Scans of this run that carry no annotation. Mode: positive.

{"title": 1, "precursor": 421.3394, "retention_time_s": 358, "mz_array": [82.027,125.097,126.051,226.178,239.179,296.291,355.155,363.336,385.756,386.158,403.295,405.154,405.209,421.343], "intensity_array": [20,21,44,27,32,35,28,45,22,24,22,50,23,100]}

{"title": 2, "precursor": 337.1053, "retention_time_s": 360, "mz_array": [107.086,133.085,157.111,176.163,195.128,237.109,254.215,291.191,294.177,294.965,321.277,335.298,337.106], "intensity_array": [47,30,42,5,32,50,36,33,16,36,31,38,100]}

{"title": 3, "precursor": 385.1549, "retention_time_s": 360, "mz_array": [225.160,239.164,259.151,261.185,262.180,267.172,269.180,269.251,306.201,329.189,351.253,367.139,370.675,385.155], "intensity_array": [57,42,46,50,56,38,42,100,44,43,41,42,40,50]}

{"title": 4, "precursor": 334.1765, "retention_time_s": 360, "mz_array": [105.037,149.058,149.091,150.062,150.092,196.870,220.935,223.076,253.213,254.215,254.266,293.199,300.236,317.674], "intensity_array": [30,82,59,65,52,29,28,41,100,53,34,25,32,33]}

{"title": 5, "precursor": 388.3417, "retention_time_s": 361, "mz_array": [107.072,149.020,161.133,229.144,255.144,269.248,270.250,292.152,295.180,299.193,356.191,369.142,379.712,388.347], "intensity_array": [16,20,15,15,16,80,24,15,14,16,22,17,17,100]}

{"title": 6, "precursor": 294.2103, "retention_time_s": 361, "mz_array": [79.051,111.123,165.086,204.101,221.119,237.093,239.733,254.935,275.195,278.224], "intensity_array": [19,82,65,62,100,77,47,77,55,44]}

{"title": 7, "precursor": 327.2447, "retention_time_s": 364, "mz_array": [231.225,248.244,253.104,263.074,267.932,308.015,308.270,309.234,312.322,315.089,318.085,325.235,325.269,325.322], "intensity_array": [29,53,27,29,45,22,33,38,39,38,38,100,34,66]}

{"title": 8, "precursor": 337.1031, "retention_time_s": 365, "mz_array": [108.084,115.008,191.015,207.108,222.098,231.138,283.083,290.245,291.157,321.883,335.156,335.189,335.265,337.108], "intensity_array": [16,18,28,21,20,17,22,18,17,23,41,30,20,100]}

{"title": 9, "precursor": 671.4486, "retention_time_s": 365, "mz_array": [95.085,173.105,179.146,263.067,299.052,326.238,329.178,377.210,436.288,493.146,587.811,646.873,662.806,671.455], "intensity_array": [47,48,56,45,54,44,45,59,47,46,44,51,62,100]}

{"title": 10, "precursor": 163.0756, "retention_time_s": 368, "mz_array": [84.958,105.033,106.036,163.077], "intensity_array": [32,100,22,83]}

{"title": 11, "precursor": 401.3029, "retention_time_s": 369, "mz_array": [142.936,163.074,177.130,294.249,296.290,297.297,299.159,300.178,319.228,341.199,356.894,381.252,382.336,384.181], "intensity_array": [100,42,32,32,54,40,46,60,46,37,34,35,44,36]}

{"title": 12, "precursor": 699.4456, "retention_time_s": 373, "mz_array": [198.023,204.160,253.186,263.144,282.217,351.189,371.165,378.068,383.253,455.321,511.340,584.389,599.342,699.444], "intensity_array": [31,47,32,33,31,38,33,37,36,34,32,31,31,100]}

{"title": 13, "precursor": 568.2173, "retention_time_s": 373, "mz_array": [105.033,135.116,148.858,149.061,151.063,193.086,194.090,195.091,252.171,341.101,342.102,342.111,344.113,458.168], "intensity_array": [15,10,9,100,9,53,16,9,9,33,9,11,13,9]}

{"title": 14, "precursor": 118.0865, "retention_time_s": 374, "mz_array": [105.371,118.086], "intensity_array": [9,100]}

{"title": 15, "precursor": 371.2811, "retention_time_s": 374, "mz_array": [95.050,121.103,141.084,147.068,197.146,252.244,273.259,275.264,299.241,355.235,355.269,355.336,356.296,371.276], "intensity_array": [68,88,63,72,56,76,60,54,61,88,100,71,60,58]}

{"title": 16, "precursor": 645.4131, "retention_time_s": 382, "mz_array": [97.980,120.955,163.108,229.152,255.195,317.179,344.224,369.163,387.171,396.766,458.351,469.307,602.076,603.775], "intensity_array": [61,75,58,59,54,100,64,52,50,59,53,65,57,54]}

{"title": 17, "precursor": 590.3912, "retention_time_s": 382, "mz_array": [87.045,89.056,120.072,132.982,133.086,199.124,206.799,271.176,286.710,417.278,571.771,585.389,586.710,590.389], "intensity_array": [35,35,47,37,100,71,41,44,38,68,43,39,37,58]}

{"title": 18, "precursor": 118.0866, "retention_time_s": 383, "mz_array": [118.087], "intensity_array": [100]}

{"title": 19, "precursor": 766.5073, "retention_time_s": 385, "mz_array": [109.062,124.079,133.087,159.104,165.100,177.115,278.951,292.243,558.323,672.911,722.391,761.510,763.565,766.504], "intensity_array": [41,45,67,49,48,54,39,39,41,42,40,41,47,100]}

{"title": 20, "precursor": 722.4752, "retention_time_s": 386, "mz_array": [91.052,133.086,177.113,190.120,221.138,247.202,291.237,292.243,341.166,371.167,661.398,713.963,714.465,722.477], "intensity_array": [26,100,39,25,29,40,36,27,28,26,35,31,36,80]}

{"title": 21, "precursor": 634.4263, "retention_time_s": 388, "mz_array": [77.924,89.063,102.068,133.086,177.107,191.111,247.207,330.756,365.146,396.920,556.435,625.923,626.405,634.425], "intensity_array": [41,49,49,37,39,51,91,41,39,38,43,52,100,92]}

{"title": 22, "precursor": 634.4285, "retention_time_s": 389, "mz_array": [131.079,133.086,147.083,152.077,199.121,257.251,317.713,337.201,450.824,539.416,556.435,557.440,628.384,634.425], "intensity_array": [19,26,23,18,18,29,19,19,18,24,100,38,26,58]}

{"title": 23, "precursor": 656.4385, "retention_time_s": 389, "mz_array": [131.073,153.128,160.090,219.124,227.199,231.159,239.137,275.156,293.165,330.246,561.396,647.923,648.745,656.445], "intensity_array": [19,22,21,20,51,20,20,42,38,20,100,32,20,52]}

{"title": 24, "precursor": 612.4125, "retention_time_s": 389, "mz_array": [133.085,140.071,155.099,165.099,175.101,183.178,227.198,291.229,308.120,313.148,337.194,531.406,604.488,612.411], "intensity_array": [31,29,33,36,33,29,31,42,29,33,35,31,33,100]}

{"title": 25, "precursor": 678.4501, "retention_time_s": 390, "mz_array": [98.072,153.124,205.121,206.128,219.154,223.135,224.152,225.124,239.093,287.043,293.167,497.335,586.823,600.462], "intensity_array": [55,52,100,52,52,77,52,52,59,52,52,52,55,68]}

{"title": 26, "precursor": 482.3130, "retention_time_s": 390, "mz_array": [140.066,219.168,227.168,240.146,259.145,269.125,283.264,284.265,299.190,371.249,383.218,427.328,474.281,482.310], "intensity_array": [75,48,68,44,79,51,84,100,49,45,45,45,53,72]}

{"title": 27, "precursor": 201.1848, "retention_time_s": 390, "mz_array": [103.076,117.093,121.088,122.096,131.107,156.977,162.005,168.055,168.101,170.100,176.974,177.980,185.021,201.183], "intensity_array": [35,36,24,39,42,33,32,35,48,52,26,38,35,100]}

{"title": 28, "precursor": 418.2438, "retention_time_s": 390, "mz_array": [85.107,108.047,159.029,169.012,187.023,187.044,215.018,271.081,299.147,327.136,327.212,401.212,402.212,416.302], "intensity_array": [19,19,39,45,78,31,35,100,24,36,22,27,26,25]}

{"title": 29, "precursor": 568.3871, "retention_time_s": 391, "mz_array": [89.056,133.081,178.115,187.996,227.201,227.251,232.133,372.162,559.868,560.048,560.360,560.881,565.372,568.390], "intensity_array": [73,80,49,51,80,57,50,50,100,50,49,50,50,64]}

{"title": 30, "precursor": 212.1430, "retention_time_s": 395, "mz_array": [131.932,152.010,193.164,195.102,195.125], "intensity_array": [100,69,97,100,72]}

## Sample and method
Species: Homo sapiens
Instrument: maXis
Material: skin swab, Foot
Method: C18 positive ESI, maXis Q-TOF
Time: week 6.5
Treatment: common beauty products applied
Clinical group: healthy
Title: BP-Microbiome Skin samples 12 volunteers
